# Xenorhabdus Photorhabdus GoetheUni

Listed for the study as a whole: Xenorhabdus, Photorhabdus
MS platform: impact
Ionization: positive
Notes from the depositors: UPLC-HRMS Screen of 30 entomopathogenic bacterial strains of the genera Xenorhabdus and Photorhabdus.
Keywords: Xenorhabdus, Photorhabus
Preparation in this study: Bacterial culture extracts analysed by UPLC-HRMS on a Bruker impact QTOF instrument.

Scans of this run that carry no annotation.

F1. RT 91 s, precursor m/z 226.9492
- 95.915;10%
- 96.069;5%
- 108.985;8%
- 111.042;7%
- 114.049;9%
- 136.959;6%
- 139.070;10%
- 140.995;11%
- 158.963;100%
- 163.035;8%
- 186.090;9%
- 219.217;4%
- 225.232;6%

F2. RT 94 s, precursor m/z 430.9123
- 96.005;7%
- 102.126;7%
- 110.068;4%
- 115.085;5%
- 116.069;4%
- 118.064;9%
- 130.050;9%
- 132.079;10%
- 144.045;4%
- 146.059;30%
- 147.074;10%
- 149.023;36%
- 155.090;4%
- 157.080;8%
- 157.133;4%
- 159.091;8%
- 160.074;6%
- 165.141;5%
- 183.995;5%
- 185.126;5%
- 188.071;100%
- 189.073;18%
- 190.077;6%
- 205.098;25%
- 210.047;5%
- 222.002;5%
- 227.080;17%
- 228.082;6%
- 229.156;8%
- 235.118;6%
- 240.074;5%
- 244.130;42%
- 245.135;9%
- 249.059;5%
- 329.181;7%
- 348.305;5%

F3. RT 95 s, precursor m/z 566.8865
- 105.031;24%
- 113.071;22%
- 120.079;25%
- 136.060;23%
- 155.080;16%
- 157.076;22%
- 158.062;14%
- 164.919;15%
- 170.127;17%
- 187.111;16%
- 188.070;100%
- 189.072;29%
- 205.097;72%
- 210.001;15%
- 251.971;14%
- 257.139;14%
- 274.078;22%
- 288.084;18%
- 288.933;17%
- 301.899;16%
- 329.035;21%
- 346.305;20%
- 354.153;15%
- 359.189;18%
- 363.190;19%
- 365.107;27%
- 381.242;22%
- 383.139;15%
- 389.069;15%
- 392.201;17%
- 424.183;22%
- 442.292;15%
- 498.742;15%
- 515.264;15%
- 549.253;15%
- 565.279;15%

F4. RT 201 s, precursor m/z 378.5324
- 102.052;15%
- 110.069;46%
- 116.069;38%
- 120.078;22%
- 129.101;42%
- 130.049;13%
- 136.074;18%
- 167.080;26%
- 171.077;24%
- 171.150;20%
- 172.072;19%
- 173.127;19%
- 186.124;17%
- 214.119;17%
- 233.127;100%
- 240.134;18%
- 244.166;25%
- 245.127;21%
- 261.123;93%
- 262.127;14%
- 265.195;32%
- 279.127;13%
- 280.137;13%
- 307.111;13%
- 315.151;12%
- 337.033;37%
- 373.673;12%
- 374.867;12%
- 375.194;15%
- 376.186;30%
- 376.865;15%

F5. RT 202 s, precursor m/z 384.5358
- 101.069;27%
- 102.053;5%
- 110.070;26%
- 155.092;8%
- 183.149;14%
- 199.108;9%
- 211.144;6%
- 213.123;5%
- 217.118;47%
- 218.121;5%
- 235.119;5%
- 237.126;8%
- 249.098;6%
- 259.135;29%
- 266.125;24%
- 267.128;4%
- 270.817;18%
- 271.151;10%
- 280.149;5%
- 286.175;5%
- 296.161;22%
- 301.155;11%
- 308.677;5%
- 312.835;9%
- 314.172;25%
- 315.153;58%
- 349.181;7%
- 363.178;81%
- 363.679;28%
- 364.180;9%
- 372.857;10%
- 373.192;4%
- 378.868;100%
- 379.203;30%

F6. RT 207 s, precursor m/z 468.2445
- 110.070;56%
- 129.102;30%
- 136.076;27%
- 169.134;24%
- 181.098;74%
- 184.109;22%
- 217.117;48%
- 229.100;100%
- 237.135;24%
- 243.136;37%
- 244.130;97%
- 266.123;43%
- 268.164;31%
- 279.131;36%
- 297.100;22%
- 314.172;88%
- 315.171;27%
- 323.173;35%
- 353.710;22%
- 355.176;28%
- 356.739;24%
- 378.870;23%
- 379.872;23%
- 385.182;35%
- 396.900;27%
- 419.718;35%
- 420.222;22%
- 444.216;31%
- 444.724;27%
- 459.255;24%
- 464.912;50%
- 465.247;45%
- 465.284;28%
- 465.917;26%
- 466.238;30%
- 466.742;28%

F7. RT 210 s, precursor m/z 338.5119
- 102.053;4%
- 104.052;8%
- 110.070;29%
- 116.069;7%
- 120.080;8%
- 129.101;31%
- 130.049;14%
- 130.085;7%
- 136.074;7%
- 143.117;84%
- 144.119;8%
- 147.075;24%
- 147.112;12%
- 156.075;5%
- 171.113;26%
- 172.116;4%
- 217.134;11%
- 226.126;18%
- 226.154;8%
- 227.104;7%
- 233.128;17%
- 240.125;16%
- 244.129;100%
- 244.165;50%
- 245.130;12%
- 245.168;6%
- 261.123;19%
- 266.162;5%
- 274.153;13%
- 298.155;9%
- 312.153;5%

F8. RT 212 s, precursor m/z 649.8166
- 126.054;10%
- 171.113;11%
- 214.084;10%
- 217.118;35%
- 226.121;9%
- 229.153;10%
- 251.152;9%
- 268.129;9%
- 285.106;9%
- 314.173;93%
- 315.176;17%
- 332.151;10%
- 358.666;9%
- 374.670;10%
- 380.172;9%
- 388.167;16%
- 388.669;13%
- 428.218;10%
- 459.247;27%
- 460.251;10%
- 482.260;11%
- 493.234;27%
- 493.744;15%
- 496.778;10%
- 525.726;9%
- 541.762;10%
- 576.806;10%
- 599.639;9%
- 604.812;10%
- 641.829;11%
- 645.320;13%
- 645.814;12%
- 646.318;12%
- 646.365;20%
- 647.326;21%
- 649.819;100%

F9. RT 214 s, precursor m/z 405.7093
- 110.069;8%
- 120.079;5%
- 129.101;11%
- 130.048;5%
- 136.074;100%
- 137.078;8%
- 147.043;11%
- 147.075;13%
- 181.097;14%
- 227.102;5%
- 240.135;4%
- 244.128;45%
- 245.130;6%
- 292.129;6%
- 391.197;5%
- 397.198;5%
- 405.711;31%

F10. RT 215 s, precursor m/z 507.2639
- 101.106;1%
- 110.070;12%
- 129.101;4%
- 138.066;1%
- 147.112;3%
- 155.091;1%
- 203.103;1%
- 217.131;1%
- 226.155;3%
- 244.128;2%
- 244.165;16%
- 245.130;1%
- 245.168;3%
- 248.150;2%
- 266.161;4%
- 267.164;1%
- 274.154;1%
- 298.154;1%
- 312.152;2%
- 314.173;1%
- 371.690;2%
- 372.190;1%
- 377.194;1%
- 385.686;1%
- 395.201;1%
- 405.718;1%
- 420.219;1%
- 434.215;1%
- 438.737;2%
- 439.237;1%
- 488.286;1%
- 498.260;1%
- 498.765;1%
- 503.263;1%
- 507.266;100%

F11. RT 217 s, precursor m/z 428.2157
- 101.070;8%
- 104.051;9%
- 110.070;7%
- 183.149;7%
- 199.108;6%
- 211.145;4%
- 217.118;36%
- 269.107;17%
- 296.160;15%
- 297.166;4%
- 302.144;8%
- 314.171;26%
- 314.831;6%
- 315.169;5%
- 316.142;6%
- 323.832;5%
- 324.656;9%
- 356.180;12%
- 363.179;5%
- 366.173;11%
- 378.867;6%
- 380.172;70%
- 380.673;28%
- 381.173;6%
- 397.165;8%
- 419.720;5%
- 422.214;100%
- 422.881;24%
- 423.216;7%
- 428.217;12%

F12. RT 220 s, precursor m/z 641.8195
- 217.118;15%
- 269.106;13%
- 314.171;90%
- 315.174;13%
- 363.178;5%
- 380.171;14%
- 380.673;6%
- 397.164;9%
- 428.698;4%
- 485.239;12%
- 485.742;6%
- 533.765;9%
- 534.270;4%
- 573.314;4%
- 641.823;100%
